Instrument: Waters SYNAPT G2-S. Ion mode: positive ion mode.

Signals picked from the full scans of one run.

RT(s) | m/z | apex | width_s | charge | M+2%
339 | 125.108 | 6.9e3 | 13 | - | -
339 | 616.344 | 5.9e3 | 17 | 1 | -
339 | 374.252 | 3.9e3 | 21 | - | -
339 | 601.275 | 3.7e3 | 17 | - | -
339 | 536.236 | 2.9e3 | 16 | - | -
339 | 520.265 | 2.4e3 | 34 | - | -
339 | 685.386 | 1.9e3 | 17 | - | -
339 | 359.257 | 1.7e3 | 54 | - | -
339 | 406.377 | 1.4e3 | 55 | - | -
339 | 248.150 | 1.4e3 | 88 | - | -
339 | 657.238 | 1.4e3 | 24 | - | -
339 | 250.192 | 1.3e3 | 51 | - | -
339 | 369.384 | 9.1e2 | 54 | - | -
339 | 402.356 | 8.6e2 | 88 | - | -
339 | 139.123 | 8.5e2 | 41 | - | -
339 | 253.192 | 6.1e2 | 29 | - | -
343 | 477.235 | 3.9e3 | 26 | 1 | -
343 | 633.353 | 3.4e3 | 24 | 1 | -
343 | 361.365 | 3.3e3 | 261 | - | -
343 | 619.284 | 2.2e3 | 24 | - | -
343 | 249.134 | 1.9e3 | 97 | - | -
343 | 166.086 | 1.6e3 | 29 | - | -
343 | 229.064 | 1.6e3 | 26 | - | -
343 | 182.190 | 1.2e3 | 59 | - | -
343 | 194.117 | 1.2e3 | 104 | - | -
343 | 285.334 | 1.2e3 | 186 | - | -
343 | 149.023 | 1.0e3 | 159 | - | -
343 | 430.387 | 8.4e2 | 71 | - | -
343 | 431.084 | 6.4e2 | 26 | - | -
348 | 337.273 | 7.2e3 | 17 | - | -
348 | 579.291 | 5.0e3 | 17 | 1 | -
348 | 561.278 | 4.0e3 | 22 | 1 | -
348 | 102.092 | 3.6e3 | 17 | - | -
348 | 635.255 | 3.1e3 | 12 | - | -
348 | 393.239 | 2.4e3 | 38 | - | -
348 | 161.107 | 1.6e3 | 21 | - | -
348 | 348.325 | 1.5e3 | 165 | - | -
348 | 402.283 | 1.4e3 | 43 | - | -
348 | 304.174 | 1.4e3 | 24 | - | -
348 | 204.069 | 1.2e3 | 17 | - | -
348 | 306.306 | 1.1e3 | 113 | - | -
348 | 155.083 | 1.0e3 | 59 | - | -
348 | 125.071 | 9.5e2 | 41 | - | -
348 | 111.092 | 9.2e2 | 50 | - | -
348 | 225.160 | 9.1e2 | 34 | - | -
348 | 319.175 | 8.2e2 | 26 | - | -
348 | 696.434 | 7.7e2 | 59 | - | -
351 | 419.183 | 6.7e3 | 29 | - | -
351 | 633.239 | 5.0e3 | 13 | - | -
351 | 120.081 | 4.9e3 | 29 | - | -
351 | 230.248 | 4.1e3 | 122 | - | -
351 | 258.279 | 2.7e3 | 156 | - | -
351 | 322.212 | 2.2e3 | 88 | - | -
351 | 240.088 | 1.7e3 | 29 | - | -
351 | 659.408 | 1.5e3 | 29 | - | -
351 | 273.167 | 1.0e3 | 41 | - | -
351 | 149.060 | 1.0e3 | 21 | - | -
351 | 487.505 | 7.1e2 | 46 | - | -
351 | 324.198 | 6.0e2 | 53 | - | -
356 | 166.032 | 7.3e3 | 16 | - | -
356 | 225.069 | 6.1e3 | 16 | - | -
356 | 516.246 | 4.5e3 | 24 | - | -
356 | 560.271 | 4.5e3 | 29 | - | -
356 | 648.323 | 3.9e3 | 16 | - | -
356 | 692.350 | 2.9e3 | 21 | - | -
356 | 227.048 | 2.6e3 | 16 | - | -
356 | 642.254 | 2.5e3 | 21 | - | -
356 | 334.337 | 2.3e3 | 253 | - | -
356 | 686.279 | 1.9e3 | 17 | - | -
356 | 371.138 | 1.8e3 | 16 | - | -
356 | 730.306 | 1.3e3 | 21 | - | -
356 | 220.096 | 1.2e3 | 16 | - | -
356 | 399.251 | 1.1e3 | 29 | - | -
356 | 372.237 | 1.1e3 | 26 | - | -
356 | 144.102 | 1.1e3 | 26 | - | -
356 | 283.175 | 1.0e3 | 41 | - | -
356 | 177.112 | 1.0e3 | 24 | - | -
356 | 170.128 | 8.7e2 | 29 | - | -
356 | 688.201 | 8.2e2 | 46 | - | -
356 | 494.202 | 7.9e2 | 16 | - | -
360 | 384.168 | 5.9e3 | 21 | - | -
360 | 428.193 | 5.3e3 | 21 | - | -
360 | 472.219 | 5.2e3 | 21 | 1 | -
360 | 422.123 | 4.9e3 | 17 | - | -
360 | 118.086 | 4.0e3 | 64 | - | -
360 | 146.027 | 3.1e3 | 21 | - | -
360 | 309.217 | 3.0e3 | 71 | - | -
360 | 510.175 | 2.6e3 | 17 | - | -
360 | 466.149 | 2.4e3 | 21 | - | -
360 | 554.202 | 2.3e3 | 16 | - | -
360 | 598.226 | 2.1e3 | 16 | - | -
360 | 780.402 | 1.8e3 | 24 | - | -
360 | 112.896 | 1.5e3 | 33 | - | -
360 | 239.149 | 1.4e3 | 29 | - | -
360 | 479.266 | 1.2e3 | 43 | - | -
360 | 277.105 | 1.1e3 | 96 | - | -
360 | 415.252 | 9.3e2 | 79 | - | -
360 | 489.316 | 8.1e2 | 29 | - | -
360 | 195.186 | 7.6e2 | 46 | - | -
364 | 266.138 | 3.6e3 | 26 | - | -
